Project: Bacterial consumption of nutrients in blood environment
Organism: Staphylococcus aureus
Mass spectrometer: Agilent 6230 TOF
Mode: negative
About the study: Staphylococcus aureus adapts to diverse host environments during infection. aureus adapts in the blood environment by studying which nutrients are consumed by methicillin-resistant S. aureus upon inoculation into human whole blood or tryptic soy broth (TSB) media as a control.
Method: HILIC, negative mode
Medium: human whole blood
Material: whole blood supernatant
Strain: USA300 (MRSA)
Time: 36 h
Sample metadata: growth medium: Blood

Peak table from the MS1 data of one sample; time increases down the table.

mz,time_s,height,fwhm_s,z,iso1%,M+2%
544.966,202,9.8e3,144,-,-,-
385.077,202,9.0e3,10,-,-,-
194.031,202,8.5e3,36,-,-,-
161.040,202,7.7e3,64,-,-,-
328.185,202,7.1e3,70,-,-,-
571.137,203,2.4e4,32,-,-,-
690.094,203,1.2e4,30,-,-,-
265.033,203,8.0e3,22,-,-,-
239.034,203,8.0e3,5,-,-,-
402.103,203,6.4e3,5,-,-,-
668.112,204,1.9e4,25,1,32,-
317.032,204,1.5e4,10,-,-,-
116.957,204,1.2e4,76,-,-,-
248.040,204,9.4e3,21,-,-,-
175.040,204,7.6e3,7,-,-,-
810.052,204,6.8e3,33,-,-,-
232.938,205,1.2e4,95,-,-,-
264.973,205,1.2e4,34,-,-,-
203.040,205,7.3e3,9,-,-,-
908.028,205,7.1e3,24,-,-,-
847.696,205,6.5e3,35,-,-,-
861.710,205,6.4e3,36,1,63,-
72.943,205,6.2e3,48,-,-,-
130.957,206,2.6e4,82,-,-,-
136.861,206,1.6e4,62,-,-,-
183.920,206,1.5e4,48,-,-,-
788.070,206,1.1e4,24,-,-,-
177.038,206,8.1e3,19,-,-,-
70.946,206,7.8e3,89,-,-,-
198.066,206,6.4e3,11,-,-,-
178.841,207,1.7e4,125,-,-,-
317.028,207,1.6e4,29,-,-,-
149.012,207,1.1e4,5,-,-,-
163.021,207,7.5e3,23,-,-,-
171.056,208,2.3e4,81,-,-,-
136.877,208,1.5e4,6,-,-,-
267.116,208,1.1e4,32,-,-,-
111.880,208,9.1e3,14,-,-,-
177.042,208,7.2e3,23,-,-,-
464.312,208,6.5e3,11,-,-,-
